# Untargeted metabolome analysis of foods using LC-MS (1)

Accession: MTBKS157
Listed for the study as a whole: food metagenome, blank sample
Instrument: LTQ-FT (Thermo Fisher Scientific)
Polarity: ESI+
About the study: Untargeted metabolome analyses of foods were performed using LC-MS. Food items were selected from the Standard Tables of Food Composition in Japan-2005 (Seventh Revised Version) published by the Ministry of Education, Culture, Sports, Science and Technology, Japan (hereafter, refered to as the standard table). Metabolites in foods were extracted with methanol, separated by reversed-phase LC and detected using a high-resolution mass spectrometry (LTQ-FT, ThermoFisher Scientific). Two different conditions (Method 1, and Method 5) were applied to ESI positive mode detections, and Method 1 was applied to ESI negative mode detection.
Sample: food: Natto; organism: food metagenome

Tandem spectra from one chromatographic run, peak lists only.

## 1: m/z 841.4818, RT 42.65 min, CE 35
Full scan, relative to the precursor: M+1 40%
563.413;12
564.421;28
629.417;35
630.407;100
631.480;19

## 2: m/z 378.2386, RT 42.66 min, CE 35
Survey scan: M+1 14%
233.191;7
234.092;7
261.051;80
262.047;100
361.125;5

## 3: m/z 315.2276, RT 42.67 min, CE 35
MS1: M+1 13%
156.063;100
269.135;5
297.279;6

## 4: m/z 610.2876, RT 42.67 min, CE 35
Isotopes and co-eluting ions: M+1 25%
227.120;9
392.241;100
445.168;8
452.264;6
512.026;7
592.453;6

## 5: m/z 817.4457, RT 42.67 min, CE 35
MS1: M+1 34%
400.156;4
605.343;100
700.451;7
778.710;5
782.353;6
799.463;6

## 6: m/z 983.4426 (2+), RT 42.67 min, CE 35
715.415;36
723.403;28
835.425;6
844.868;13
845.490;28
853.401;100
927.142;6
964.533;5
965.492;6
1335.601;4
1429.668;4
1705.585;5
1885.678;12
1949.554;6
1950.624;4
1953.698;8

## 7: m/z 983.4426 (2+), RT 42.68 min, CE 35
715.580;31
723.619;26
845.282;26
845.974;16
853.565;100
965.474;6

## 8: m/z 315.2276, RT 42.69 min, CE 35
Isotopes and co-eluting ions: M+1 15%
156.020;100
269.173;6
297.204;6

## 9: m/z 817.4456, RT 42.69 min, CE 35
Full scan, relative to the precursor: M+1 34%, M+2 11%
605.425;100
700.257;10
798.754;5
799.812;10

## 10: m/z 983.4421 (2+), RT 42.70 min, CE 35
715.421;34
723.402;29
844.529;10
845.419;37
853.331;100
854.009;5
964.540;5
965.402;8
1335.641;4
1705.782;6
1965.916;7

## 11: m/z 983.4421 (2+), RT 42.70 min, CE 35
715.602;39
723.571;35
844.702;5
845.620;43
853.579;100
965.450;7
1789.830;5
1949.515;5
1960.132;4

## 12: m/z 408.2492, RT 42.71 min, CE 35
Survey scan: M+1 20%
249.202;8
277.088;100
390.341;7

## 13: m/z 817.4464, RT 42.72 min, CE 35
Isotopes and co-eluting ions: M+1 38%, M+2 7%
605.347;100
700.458;6
799.527;8

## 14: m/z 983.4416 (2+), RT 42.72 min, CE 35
715.427;42
723.403;23
844.208;5
845.371;49
853.318;100
854.063;4
926.934;4
964.415;5
965.412;9
1016.395;4
1515.665;4
1705.791;6
1887.584;5
1929.081;10
1940.563;9

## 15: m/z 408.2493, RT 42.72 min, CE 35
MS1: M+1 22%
249.239;16
277.001;100
295.013;11
390.224;5

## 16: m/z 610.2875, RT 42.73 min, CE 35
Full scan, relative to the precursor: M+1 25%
227.060;7
392.214;100
393.255;20
445.199;7
592.273;4

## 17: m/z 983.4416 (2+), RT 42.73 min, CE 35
715.578;39
723.535;30
844.755;5
845.622;47
853.576;100
965.367;7

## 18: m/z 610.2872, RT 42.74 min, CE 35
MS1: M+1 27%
227.054;7
392.227;100
393.283;18
445.221;9

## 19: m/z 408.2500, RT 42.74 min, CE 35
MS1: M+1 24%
249.158;13
277.105;100
390.220;4

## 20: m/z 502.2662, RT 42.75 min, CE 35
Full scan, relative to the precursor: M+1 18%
188.151;7
199.174;18
205.123;10
227.003;39
276.080;91
298.136;100
456.275;5
484.268;41

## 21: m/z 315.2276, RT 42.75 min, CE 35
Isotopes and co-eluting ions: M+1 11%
156.077;100
157.105;28
269.131;6

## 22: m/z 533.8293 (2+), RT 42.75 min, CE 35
389.335;11
418.694;5
454.793;74
468.293;100
497.345;8
515.184;5
524.869;10
570.336;8
707.521;5
803.430;6
836.506;45
908.519;8
935.694;13

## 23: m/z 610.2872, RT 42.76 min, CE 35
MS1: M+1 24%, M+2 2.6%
227.018;7
392.226;100
393.309;18
445.196;8
592.323;5

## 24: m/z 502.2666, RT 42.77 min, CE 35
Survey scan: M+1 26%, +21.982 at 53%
188.044;11
199.193;16
204.970;15
226.974;35
276.174;93
292.227;4
298.195;100
371.140;8
456.226;4
457.465;5
484.226;55

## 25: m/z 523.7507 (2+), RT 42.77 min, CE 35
207.184;22
229.152;11
235.061;23
294.283;18
295.151;14
363.223;8
364.147;16
365.198;10
393.341;38
398.242;19
408.090;82
427.399;9
497.389;21
505.268;9
506.322;16
514.886;13
550.274;9
631.351;8
649.319;18
683.441;51
762.376;9
812.421;100

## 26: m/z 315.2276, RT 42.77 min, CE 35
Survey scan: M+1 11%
156.076;100
157.128;46
269.189;5
298.282;5

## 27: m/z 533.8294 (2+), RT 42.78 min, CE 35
331.203;5
389.368;8
418.658;7
454.822;73
459.327;5
468.280;100
497.469;7
516.110;4
524.888;12
570.435;7
707.477;6
803.519;6
836.597;43
908.566;7
935.535;16

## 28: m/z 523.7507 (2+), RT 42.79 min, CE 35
207.138;22
229.093;6
234.991;26
293.987;6
294.955;12
364.198;14
365.338;7
393.288;20
398.255;22
408.112;64
427.393;9
497.419;17
505.382;12
506.323;9
514.840;13
550.265;11
631.352;6
649.227;18
683.406;57
762.362;6
812.428;100
813.368;6

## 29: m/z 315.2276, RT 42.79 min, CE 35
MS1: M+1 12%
156.035;100
157.049;34
269.129;6

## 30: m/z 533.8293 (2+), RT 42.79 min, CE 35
331.165;9
389.395;10
454.808;59
468.301;100
497.397;8
515.261;9
516.405;5
524.664;12
570.423;5
803.470;6
836.479;37
908.520;6
935.509;15

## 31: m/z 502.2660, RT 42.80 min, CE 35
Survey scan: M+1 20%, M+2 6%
188.030;9
199.102;15
205.063;20
208.981;4
227.020;44
276.079;100
298.100;99
371.216;7
484.162;55

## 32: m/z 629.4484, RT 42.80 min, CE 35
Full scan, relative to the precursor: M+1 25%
252.005;5
279.138;11
323.270;40
351.292;100
532.364;5
611.476;8

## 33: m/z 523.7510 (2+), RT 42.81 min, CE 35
207.172;17
229.138;7
235.083;33
285.208;4
295.093;9
363.209;4
364.214;15
393.344;14
398.252;23
406.789;6
408.122;65
497.391;19
505.469;5
514.850;11
550.196;9
631.231;7
649.427;22
683.422;61
762.492;12
794.390;5
812.449;100
813.570;7

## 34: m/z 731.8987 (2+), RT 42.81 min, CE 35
481.293;7
482.273;7
499.371;6
577.282;6
594.337;9
595.402;24
612.434;28
631.859;10
851.432;100
852.546;4
964.540;28
1035.607;7
1066.566;6
1149.552;8

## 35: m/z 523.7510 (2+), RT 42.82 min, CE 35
207.067;22
235.047;29
285.212;6
364.274;20
393.342;14
398.180;28
399.323;6
406.938;9
408.124;27
409.161;8
497.273;23
506.296;14
514.788;16
515.418;8
550.290;13
631.237;9
649.279;24
683.410;59
684.487;23
762.430;11
812.422;100
813.482;34

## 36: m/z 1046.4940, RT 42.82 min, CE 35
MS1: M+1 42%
398.255;18
532.168;15
550.202;11
613.359;8
631.353;56
649.236;26
661.269;10
683.502;21
744.338;51
760.311;12
762.396;37
778.341;16
792.418;12
812.509;8
846.249;20
863.493;18
873.473;61
891.407;79
1000.559;19
1010.693;16
1028.040;12
1028.660;100

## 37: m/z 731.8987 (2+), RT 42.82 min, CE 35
481.245;7
482.292;8
499.324;7
594.329;11
595.278;25
596.348;6
612.348;25
613.322;6
631.853;6
851.473;100
852.527;24
964.534;20
965.599;8
1035.518;5
1066.500;5
1149.597;5

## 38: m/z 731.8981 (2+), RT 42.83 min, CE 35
481.250;5
482.169;6
499.413;6
549.233;5
577.148;6
594.568;11
595.442;17
612.372;24
631.861;7
851.433;100
852.516;4
964.558;27
1035.515;8
1066.577;5
1149.651;9

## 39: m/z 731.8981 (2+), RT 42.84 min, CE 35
481.358;7
482.312;7
499.290;8
577.257;6
594.320;10
595.330;31
596.461;6
612.328;30
613.365;8
632.162;9
851.453;100
852.604;32
964.536;22
965.640;11
1035.475;4
1066.556;5
1149.590;5
1150.673;4

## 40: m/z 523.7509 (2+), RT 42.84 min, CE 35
207.059;25
235.022;31
285.237;6
364.174;17
393.325;8
398.219;32
406.869;7
408.121;27
409.080;8
497.340;28
505.430;7
506.401;9
514.981;23
550.407;13
631.331;6
649.264;26
650.221;7
683.419;55
684.375;20
762.257;11
812.434;100
813.390;35

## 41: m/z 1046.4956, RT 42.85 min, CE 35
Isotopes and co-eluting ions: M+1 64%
398.396;16
497.216;8
532.075;21
550.344;8
631.215;67
649.423;37
660.105;9
683.446;25
717.418;8
744.382;49
759.610;8
760.484;13
762.351;43
778.334;11
812.335;13
846.431;29
863.388;14
873.453;63
891.444;88
1000.508;22
1010.578;10
1028.515;100

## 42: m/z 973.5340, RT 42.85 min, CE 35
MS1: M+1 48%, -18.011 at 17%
686.323;6
775.414;100
785.465;16
884.465;25
955.403;5

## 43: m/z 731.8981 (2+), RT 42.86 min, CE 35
481.131;7
482.309;7
499.312;6
549.395;5
577.347;7
594.415;10
595.404;22
612.332;26
631.837;6
851.454;100
964.564;28
1035.571;6
1066.477;4
1149.531;9

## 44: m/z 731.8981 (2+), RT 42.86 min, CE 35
397.288;5
481.217;9
482.276;9
499.404;6
577.273;8
584.324;5
594.347;10
595.309;24
596.284;6
612.353;31
613.386;6
632.058;10
714.597;4
851.505;100
852.514;30
964.514;25
965.571;9
1035.563;7
1066.605;6
1149.587;7

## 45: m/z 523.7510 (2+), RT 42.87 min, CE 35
207.076;23
235.049;38
285.129;8
295.030;7
363.654;6
364.323;14
398.169;36
406.771;9
408.029;33
409.184;9
497.374;28
514.799;15
515.456;11
550.214;15
631.269;9
649.273;27
650.319;10
683.462;58
684.455;16
762.431;11
812.493;100
813.457;33

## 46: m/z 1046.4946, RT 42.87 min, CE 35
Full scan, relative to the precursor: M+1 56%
398.280;16
463.368;14
532.163;19
550.230;18
614.315;10
630.607;14
631.353;69
649.250;32
683.430;25
717.463;11
744.314;59
760.506;13
762.443;49
778.348;19
812.553;12
846.368;21
863.523;22
873.391;72
891.483;94
1000.644;15
1010.474;12
1028.509;100

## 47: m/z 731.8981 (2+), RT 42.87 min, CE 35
481.188;9
482.240;10
499.293;9
577.183;5
594.299;10
595.316;24
596.306;7
612.327;28
613.380;9
632.107;9
851.525;100
852.520;38
853.505;6
964.523;21
965.536;13
1035.491;7
1066.538;4
1149.629;6

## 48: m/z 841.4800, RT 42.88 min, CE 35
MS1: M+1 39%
563.375;28
629.391;100
775.202;13

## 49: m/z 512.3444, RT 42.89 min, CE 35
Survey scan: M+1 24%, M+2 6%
169.058;5
300.153;100
381.168;5
494.307;8

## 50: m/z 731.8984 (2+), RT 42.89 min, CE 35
481.270;7
482.328;10
499.346;9
577.272;4
594.378;13
595.353;27
596.322;6
612.304;28
613.365;11
632.117;11
851.525;100
852.509;41
853.501;7
964.537;22
965.568;11
966.641;4
1035.521;5
1066.524;5
1149.619;6

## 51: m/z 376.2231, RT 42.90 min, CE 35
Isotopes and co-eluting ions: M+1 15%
183.140;34
211.041;100
217.193;5
245.040;23

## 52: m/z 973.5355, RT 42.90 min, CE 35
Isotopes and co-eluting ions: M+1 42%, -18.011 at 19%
587.349;4
686.309;6
775.401;100
785.338;17
884.594;28
955.524;8

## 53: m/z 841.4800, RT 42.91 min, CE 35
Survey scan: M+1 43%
563.454;32
629.406;100
775.187;10

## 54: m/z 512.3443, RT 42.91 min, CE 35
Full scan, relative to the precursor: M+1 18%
169.021;6
300.174;100
381.156;5
494.356;6

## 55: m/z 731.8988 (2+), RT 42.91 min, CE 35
481.233;7
482.353;11
499.407;9
577.295;5
594.317;12
595.358;27
596.359;8
612.363;34
613.377;10
631.849;7
632.494;4
851.484;100
852.481;46
853.502;8
964.516;27
965.523;10
1035.539;6
1066.530;4
1149.638;8
1150.663;5

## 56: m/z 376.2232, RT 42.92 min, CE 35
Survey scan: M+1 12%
183.125;36
211.005;100
217.128;5
245.109;22
358.346;5

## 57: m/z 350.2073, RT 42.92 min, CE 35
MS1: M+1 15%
157.103;4
185.026;19
218.973;47
257.217;4
271.175;100
332.376;14
333.096;76

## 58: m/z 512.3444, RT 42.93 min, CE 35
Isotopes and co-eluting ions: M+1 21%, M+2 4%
168.972;5
300.260;100
381.254;5
494.305;7

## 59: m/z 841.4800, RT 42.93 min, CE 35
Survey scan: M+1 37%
563.362;31
629.377;100
774.841;4
775.486;7

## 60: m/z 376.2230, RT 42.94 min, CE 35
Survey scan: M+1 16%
183.105;35
210.992;100
217.168;4
245.049;26
